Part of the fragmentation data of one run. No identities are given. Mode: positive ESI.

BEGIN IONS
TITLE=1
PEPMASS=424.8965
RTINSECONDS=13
90.976 41
96.922 15
98.918 12
158.963 29
174.940 8
192.943 6
216.923 8
218.922 26
220.907 8
220.936 51
224.863 11
224.930 9
226.952 38
232.898 21
242.926 7
260.925 13
280.932 8
288.924 100
296.863 8
302.939 9
312.859 6
314.941 11
END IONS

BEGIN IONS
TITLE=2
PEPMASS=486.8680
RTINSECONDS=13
80.946 9
82.945 10
90.976 11
98.918 7
112.897 8
158.964 28
191.078 7
214.008 6
216.924 100
218.926 6
220.935 11
226.953 66
232.900 17
250.873 5
278.894 12
288.922 26
289.917 10
304.900 8
352.897 18
372.862 7
418.884 5
442.825 6
END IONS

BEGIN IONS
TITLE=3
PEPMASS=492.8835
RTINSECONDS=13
90.976 29
96.921 42
106.952 21
112.895 20
114.892 17
158.963 44
191.043 36
218.922 88
226.952 76
227.955 23
232.895 100
242.927 24
254.901 18
256.937 18
288.923 80
294.866 17
302.938 17
303.006 17
322.884 25
324.933 20
334.916 17
421.876 20
END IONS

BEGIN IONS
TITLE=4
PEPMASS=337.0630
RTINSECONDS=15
132.004 3
132.996 1
138.053 1
146.020 2
175.046 2
178.012 1
189.064 1
190.006 1
203.078 5
204.026 11
217.054 1
233.053 3
244.871 1
247.071 1
248.083 1
261.043 1
277.043 1
278.050 1
279.056 9
280.057 1
293.074 1
337.063 100
END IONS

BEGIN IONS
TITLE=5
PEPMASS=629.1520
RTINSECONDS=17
315.082 11
337.063 100
338.065 11
629.155 9
END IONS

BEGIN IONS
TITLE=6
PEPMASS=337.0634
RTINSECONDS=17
132.004 1
138.052 2
146.020 2
174.014 2
175.047 1
189.060 1
190.067 1
203.078 7
204.025 13
205.028 1
213.060 1
221.056 1
221.087 3
233.051 1
235.068 1
247.067 3
277.042 1
278.048 1
279.058 8
279.290 1
280.060 1
337.063 100
END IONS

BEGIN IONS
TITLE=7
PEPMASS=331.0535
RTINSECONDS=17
123.011 2
126.024 3
172.030 5
181.071 4
183.048 4
185.026 3
207.046 8
213.053 3
217.094 5
219.067 3
225.059 14
227.061 4
233.089 3
243.065 19
259.064 4
261.079 7
262.075 4
269.046 6
287.057 11
305.067 25
306.082 3
331.053 100
END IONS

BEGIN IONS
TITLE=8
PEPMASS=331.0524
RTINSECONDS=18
124.009 3
137.000 5
138.020 3
146.013 5
179.008 3
179.052 3
195.057 4
199.077 5
217.095 4
225.056 7
235.098 3
243.029 3
243.070 12
269.043 7
272.028 4
272.152 3
279.087 7
287.056 20
289.033 4
305.065 29
306.068 4
331.052 100
END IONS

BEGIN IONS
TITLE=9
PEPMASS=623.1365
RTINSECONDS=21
243.067 5
243.938 5
269.043 7
287.059 16
289.945 5
311.950 7
331.048 100
331.955 10
332.051 24
333.054 8
349.060 12
351.965 5
393.975 6
413.979 7
415.976 8
475.987 12
477.988 12
540.007 47
540.999 6
558.023 9
621.501 5
623.138 40
END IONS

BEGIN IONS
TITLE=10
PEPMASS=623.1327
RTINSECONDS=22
207.044 5
225.055 7
269.043 10
269.939 7
287.056 14
305.071 6
309.952 4
331.049 100
331.955 4
332.048 12
349.057 16
373.961 4
393.971 5
413.979 6
416.970 4
477.987 7
540.008 24
541.009 3
558.015 6
623.135 57
END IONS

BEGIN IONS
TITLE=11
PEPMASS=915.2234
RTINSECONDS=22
293.096 4
315.080 5
331.048 65
332.052 7
337.062 4
349.057 5
623.134 100
624.138 22
625.136 7
629.154 5
END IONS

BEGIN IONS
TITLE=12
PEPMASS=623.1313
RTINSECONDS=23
207.978 4
225.053 3
269.046 4
269.935 4
287.054 12
290.923 3
305.067 8
331.048 100
332.050 10
337.066 5
349.056 14
393.971 5
413.976 6
414.979 3
455.987 3
475.990 8
477.992 10
540.008 22
541.005 4
558.023 10
623.136 48
END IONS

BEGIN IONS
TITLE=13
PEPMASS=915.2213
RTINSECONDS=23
225.057 7
243.069 7
269.048 3
287.059 14
293.110 3
331.048 79
332.053 13
337.064 13
349.055 5
623.137 100
624.140 21
625.132 6
627.154 4
629.136 3
629.168 4
END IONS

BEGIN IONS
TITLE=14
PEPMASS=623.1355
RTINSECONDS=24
212.917 4
225.055 6
251.038 4
267.946 8
269.941 4
287.054 20
305.070 5
329.956 4
331.047 100
331.951 5
332.050 19
332.937 7
349.056 30
413.977 10
455.988 6
475.999 5
477.986 17
540.006 37
541.006 4
558.012 6
623.138 39
END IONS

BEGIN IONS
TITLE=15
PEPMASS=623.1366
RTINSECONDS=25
212.915 9
225.933 6
243.944 6
245.938 6
247.934 9
269.938 8
287.053 23
305.065 7
331.046 100
331.954 11
332.053 15
349.056 27
351.961 6
393.971 14
413.973 8
415.973 6
455.991 12
475.998 10
477.989 20
540.005 52
558.018 24
623.134 59
END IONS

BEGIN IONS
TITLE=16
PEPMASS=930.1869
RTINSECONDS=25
160.060 14
293.100 100
294.095 5
315.085 10
353.039 4
375.005 3
636.111 4
638.093 24
639.103 7
640.107 4
641.123 5
667.104 5
930.198 4
END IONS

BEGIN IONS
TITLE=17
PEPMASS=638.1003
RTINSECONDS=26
132.068 7
158.871 3
160.058 14
161.066 7
293.100 100
294.104 17
346.013 3
349.037 7
END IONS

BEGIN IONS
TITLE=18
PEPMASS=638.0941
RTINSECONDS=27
160.063 23
293.101 100
294.105 12
315.079 4
569.215 5
END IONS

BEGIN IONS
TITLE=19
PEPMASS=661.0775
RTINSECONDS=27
257.079 4
299.022 3
315.082 100
316.086 14
528.051 4
END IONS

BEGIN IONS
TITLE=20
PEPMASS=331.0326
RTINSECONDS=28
95.057 15
129.023 13
172.030 16
183.044 21
187.078 19
193.082 14
199.074 32
207.042 41
213.066 15
225.061 64
225.108 14
243.031 14
243.070 100
244.073 19
251.032 15
261.076 21
269.044 47
287.060 56
288.055 14
288.164 21
305.063 67
317.056 30
END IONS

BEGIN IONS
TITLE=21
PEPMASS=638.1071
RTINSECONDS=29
160.061 29
293.102 100
294.101 29
295.110 5
296.095 3
296.187 4
315.087 10
346.995 4
347.012 5
472.994 4
END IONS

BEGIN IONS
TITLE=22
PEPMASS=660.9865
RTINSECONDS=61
267.952 55
304.907 45
310.853 57
450.859 57
476.464 100
527.721 45
550.481 53
550.937 38
558.705 57
561.306 83
565.016 62
572.872 64
581.359 47
587.842 38
592.949 40
608.466 42
611.753 47
616.814 57
622.038 74
624.276 42
625.138 45
636.806 43
END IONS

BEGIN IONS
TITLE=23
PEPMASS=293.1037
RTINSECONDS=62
89.042 10
114.059 12
132.066 35
158.964 11
160.059 100
161.051 12
164.921 5
230.895 14
252.848 9
293.101 29
END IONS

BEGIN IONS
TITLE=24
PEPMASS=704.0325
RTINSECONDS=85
241.030 8
250.062 9
301.086 13
455.986 5
478.054 7
510.909 6
556.041 5
586.300 8
609.858 11
626.462 9
643.871 5
644.015 100
645.028 17
646.037 8
648.624 10
697.960 8
END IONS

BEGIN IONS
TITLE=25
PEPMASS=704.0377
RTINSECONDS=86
84.079 9
204.061 14
337.111 12
408.845 6
552.741 11
568.370 10
588.835 7
612.548 6
612.718 5
622.025 5
644.009 100
644.948 6
645.010 49
645.979 7
END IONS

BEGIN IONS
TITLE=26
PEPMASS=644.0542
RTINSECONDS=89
147.112 100
216.922 74
249.062 87
320.855 50
422.811 68
458.757 74
478.851 42
480.821 58
504.843 53
552.831 61
602.588 74
END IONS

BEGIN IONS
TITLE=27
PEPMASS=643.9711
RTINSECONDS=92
282.912 100
400.817 68
415.887 46
504.841 89
528.898 59
534.712 68
537.801 51
544.942 65
560.832 62
END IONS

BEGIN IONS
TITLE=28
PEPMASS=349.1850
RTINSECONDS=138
205.115 14
274.960 6
300.912 12
303.171 14
349.187 100
END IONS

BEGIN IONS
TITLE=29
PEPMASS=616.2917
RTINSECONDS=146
186.084 31
186.975 42
207.921 25
263.106 28
287.948 24
290.005 27
292.124 32
332.113 27
347.019 43
351.965 51
393.969 26
432.175 48
442.158 28
478.250 27
478.728 29
489.244 23
508.866 27
539.993 34
548.710 26
608.821 26
610.311 39
616.287 100
END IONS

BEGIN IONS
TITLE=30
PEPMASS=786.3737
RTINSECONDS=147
173.076 8
177.098 9
244.092 8
315.005 10
345.084 9
354.185 14
462.129 11
542.921 9
609.000 15
643.354 8
671.283 8
672.349 8
697.319 8
697.691 16
710.254 8
722.621 11
735.386 8
752.374 8
766.893 9
769.341 9
775.725 8
786.383 100
END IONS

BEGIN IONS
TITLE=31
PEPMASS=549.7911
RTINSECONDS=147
110.071 20
132.082 10
195.084 10
251.130 9
258.918 13
271.032 11
272.776 10
278.144 10
296.142 9
306.117 19
307.130 17
315.950 10
325.142 13
402.290 9
429.167 9
436.699 13
493.032 12
507.079 14
510.776 11
525.988 9
548.057 15
549.789 100
END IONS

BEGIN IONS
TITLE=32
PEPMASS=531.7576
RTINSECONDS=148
86.098 17
121.088 12
157.133 100
185.134 34
189.020 12
209.094 12
213.161 12
217.092 23
289.152 12
383.198 14
401.199 21
418.971 12
440.201 13
440.700 14
449.204 13
457.271 16
487.198 17
514.191 12
522.759 34
523.247 24
523.746 21
531.762 42
END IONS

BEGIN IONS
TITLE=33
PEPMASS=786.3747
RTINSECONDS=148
268.132 8
293.016 12
314.999 13
344.124 9
374.133 12
382.164 9
411.731 8
517.001 9
569.887 9
617.009 9
644.226 12
660.646 12
668.913 12
694.697 9
694.748 9
694.908 9
696.725 10
713.017 11
744.372 9
769.821 11
780.356 12
786.372 100
END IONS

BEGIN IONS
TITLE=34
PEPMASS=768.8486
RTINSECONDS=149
185.054 9
235.109 9
274.119 8
320.129 8
331.122 5
332.141 6
332.212 6
383.124 5
389.150 5
446.245 5
460.171 9
574.294 7
575.201 5
575.277 5
645.334 23
675.817 7
758.424 15
759.846 8
760.359 5
762.183 6
766.584 6
768.849 100
END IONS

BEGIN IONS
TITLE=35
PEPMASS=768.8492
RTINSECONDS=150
159.077 5
187.072 13
235.104 5
275.109 4
344.129 4
400.167 4
428.134 6
442.156 6
445.248 12
460.165 10
463.159 4
574.298 8
645.340 22
646.339 7
647.338 4
676.336 9
702.253 4
750.045 5
758.424 12
759.425 8
759.839 4
768.847 100
END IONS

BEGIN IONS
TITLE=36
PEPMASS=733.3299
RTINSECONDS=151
132.987 21
168.093 11
239.101 29
252.059 11
261.162 16
388.228 13
389.140 29
446.148 13
498.819 15
502.918 11
509.472 13
561.183 18
574.283 26
580.835 11
616.329 11
644.003 14
645.328 15
661.805 17
712.575 12
715.959 13
716.278 13
733.327 100
END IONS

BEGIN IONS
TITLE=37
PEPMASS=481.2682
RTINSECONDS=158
86.096 42
129.104 46
130.083 27
147.118 27
155.081 27
169.133 100
186.095 27
213.090 78
269.123 38
277.168 35
282.160 32
312.178 29
327.171 24
331.188 31
334.679 27
335.171 30
342.183 29
409.204 45
418.259 31
425.232 24
426.759 31
466.244 39
END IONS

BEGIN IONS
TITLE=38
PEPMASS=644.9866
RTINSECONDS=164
226.948 40
276.132 47
300.928 45
342.709 64
367.950 70
369.873 51
392.933 43
459.018 62
460.980 47
471.829 60
481.000 45
511.279 42
529.276 43
544.867 45
546.766 51
589.878 30
601.406 36
611.341 53
612.103 36
640.744 77
643.208 100
END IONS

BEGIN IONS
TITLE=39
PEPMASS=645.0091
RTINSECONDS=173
283.910 57
333.205 47
338.244 32
412.291 100
421.945 31
438.790 32
457.230 33
458.130 29
474.775 28
479.894 33
494.222 33
495.360 35
504.933 41
509.067 41
524.340 40
540.944 25
541.023 31
560.734 27
583.108 28
602.859 48
616.278 27
641.374 27
END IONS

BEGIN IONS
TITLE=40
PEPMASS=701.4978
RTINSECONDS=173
124.017 6
132.988 7
364.915 8
378.775 6
388.405 5
412.924 8
455.168 6
508.986 7
511.255 5
521.200 5
526.709 6
540.093 5
550.870 5
581.053 9
587.236 8
643.924 12
644.011 100
645.022 13
646.009 7
659.221 6
686.696 7
701.495 75
END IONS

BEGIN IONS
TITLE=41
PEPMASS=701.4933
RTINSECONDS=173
80.947 5
82.941 6
478.805 5
513.777 4
540.956 4
542.853 8
551.733 4
559.993 8
587.378 7
611.606 7
620.305 5
622.040 5
631.148 5
635.952 7
643.932 7
644.012 100
645.003 16
646.040 5
648.551 4
677.871 5
681.751 5
689.814 4
END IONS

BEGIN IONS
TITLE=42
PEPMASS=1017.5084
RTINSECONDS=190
86.096 43
120.081 52
121.082 20
126.055 36
136.075 57
138.056 54
159.091 24
168.066 24
186.075 17
197.127 16
204.086 91
256.087 25
274.094 100
292.106 37
299.141 20
366.151 33
657.238 26
886.406 17
887.429 16
944.581 18
950.109 22
1011.711 20
END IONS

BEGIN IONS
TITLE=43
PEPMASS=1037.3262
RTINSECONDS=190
86.093 25
102.056 33
110.069 24
120.081 63
126.055 31
129.102 41
136.077 99
138.055 79
144.066 42
159.092 41
168.068 58
186.075 43
204.088 100
274.094 95
292.103 65
366.141 69
413.234 26
657.233 31
996.201 26
1006.050 26
1015.655 24
1030.292 26
END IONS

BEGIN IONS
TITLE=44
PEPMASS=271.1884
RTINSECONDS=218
98.989 5
106.089 5
151.111 4
157.016 4
238.055 5
244.033 4
256.167 4
271.190 100
END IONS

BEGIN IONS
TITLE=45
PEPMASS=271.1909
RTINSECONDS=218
114.980 4
190.129 4
205.134 3
206.002 3
217.996 4
243.002 5
254.248 4
255.156 5
271.188 100
END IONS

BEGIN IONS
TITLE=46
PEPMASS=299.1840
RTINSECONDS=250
77.040 10
98.985 7
114.914 8
115.108 9
115.143 4
167.084 10
203.131 8
233.905 6
235.874 5
256.816 9
262.896 7
281.239 6
283.111 8
299.186 100
END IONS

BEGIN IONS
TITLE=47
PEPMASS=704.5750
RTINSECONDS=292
184.075 100
185.078 7
513.247 3
655.364 3
704.581 16
END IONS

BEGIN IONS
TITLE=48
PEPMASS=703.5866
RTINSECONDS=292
105.872 5
166.017 4
184.074 100
185.077 9
289.224 3
308.110 4
337.280 4
364.850 4
498.732 4
572.850 3
609.359 4
643.986 3
683.267 6
684.167 3
700.567 5
701.563 3
703.576 26
END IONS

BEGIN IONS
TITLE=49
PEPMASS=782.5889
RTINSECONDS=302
124.998 4
163.016 5
163.153 5
174.137 5
184.075 100
185.079 8
253.108 4
311.148 5
346.915 4
364.998 4
447.711 5
471.665 7
520.352 6
524.276 4
583.021 4
603.504 4
609.281 4
714.053 4
725.569 4
755.447 6
780.552 13
782.579 42
END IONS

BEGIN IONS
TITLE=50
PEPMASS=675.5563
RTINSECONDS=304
123.120 8
184.075 100
186.078 9
245.227 8
251.048 10
288.809 3
399.792 6
459.276 8
497.440 6
529.651 11
536.623 4
569.585 6
573.632 6
584.418 7
591.322 4
595.457 7
631.421 5
642.403 4
672.493 6
END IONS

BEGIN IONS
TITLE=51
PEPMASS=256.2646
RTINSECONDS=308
100.075 8
115.964 8
139.990 7
166.965 8
208.001 6
215.891 17
217.882 6
225.011 7
231.903 5
232.956 5
233.903 28
237.225 5
243.907 7
251.915 5
256.268 100
END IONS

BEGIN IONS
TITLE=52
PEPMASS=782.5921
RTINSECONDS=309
184.074 100
185.073 5
192.024 5
200.074 4
297.120 3
350.148 5
384.175 3
449.258 3
464.665 3
493.673 3
561.200 6
576.741 3
584.133 4
592.996 3
669.793 4
678.807 3
712.446 4
752.470 3
776.492 6
778.426 4
780.543 5
780.580 5
END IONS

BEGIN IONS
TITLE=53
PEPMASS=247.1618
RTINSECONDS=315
124.088 100
125.088 5
148.080 7
183.971 10
203.142 10
222.868 7
END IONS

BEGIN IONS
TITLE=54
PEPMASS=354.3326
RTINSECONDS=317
77.005 18
79.021 11
81.069 11
83.090 17
113.080 23
131.091 15
163.115 12
184.076 47
185.173 11
205.195 11
234.187 14
236.240 12
264.266 15
297.280 11
301.286 12
313.295 41
314.302 30
331.305 100
332.299 21
336.323 11
349.323 12
352.163 15
END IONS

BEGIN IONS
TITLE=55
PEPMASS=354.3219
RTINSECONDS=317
76.029 15
77.004 16
99.063 21
101.029 11
107.088 12
111.106 12
113.080 16
121.068 10
135.116 15
147.081 10
184.073 14
212.182 13
277.313 14
295.279 12
313.300 51
314.299 13
315.122 11
331.302 100
332.306 36
333.305 24
349.319 21
354.317 36
END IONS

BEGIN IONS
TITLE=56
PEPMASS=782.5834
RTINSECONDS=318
124.999 5
184.074 100
185.077 13
477.357 3
502.323 3
780.564 5
782.572 30
END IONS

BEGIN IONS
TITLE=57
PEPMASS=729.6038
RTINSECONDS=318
152.991 8
163.056 13
184.074 100
305.288 7
346.764 6
471.347 6
535.392 10
543.491 7
559.651 7
561.407 7
566.879 7
613.184 10
626.019 12
629.197 7
646.628 7
647.459 7
648.489 10
666.473 7
667.476 6
679.283 7
726.520 6
727.566 28
END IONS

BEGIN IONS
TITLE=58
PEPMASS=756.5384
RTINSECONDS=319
184.074 100
185.074 4
219.041 3
271.824 4
390.948 3
431.323 4
438.371 5
469.348 3
560.551 3
569.841 3
589.453 3
657.115 5
695.671 5
END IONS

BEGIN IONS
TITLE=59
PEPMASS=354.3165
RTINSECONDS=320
75.027 8
77.001 13
97.102 13
99.063 7
102.044 14
109.100 7
113.076 18
115.060 7
117.077 13
125.130 13
153.116 8
167.113 8
174.991 9
179.850 7
184.068 7
281.073 7
313.297 19
331.266 11
331.306 100
332.297 21
334.308 7
354.319 53
END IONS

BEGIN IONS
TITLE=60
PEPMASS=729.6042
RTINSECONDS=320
166.065 5
184.072 100
190.910 7
244.842 5
278.012 7
338.274 6
339.184 4
462.291 6
480.994 8
553.167 9
584.529 6
586.141 4
613.728 7
614.236 5
621.956 6
644.497 6
649.708 7
686.434 5
695.552 5
701.626 5
726.574 19
727.585 8
END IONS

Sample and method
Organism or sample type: Homo sapiens
Instrument: maXis
Preparation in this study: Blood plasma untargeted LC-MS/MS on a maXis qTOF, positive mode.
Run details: time: 360 min after dosing; clinical group: before antibiotics; material: blood plasma; method: LC-MS/MS positive mode maXis; treatment: probe drugs (omeprazole, dextromethorphan, caffeine, midazolam)
Project: INN - Drug Metabolism Blood
Tags: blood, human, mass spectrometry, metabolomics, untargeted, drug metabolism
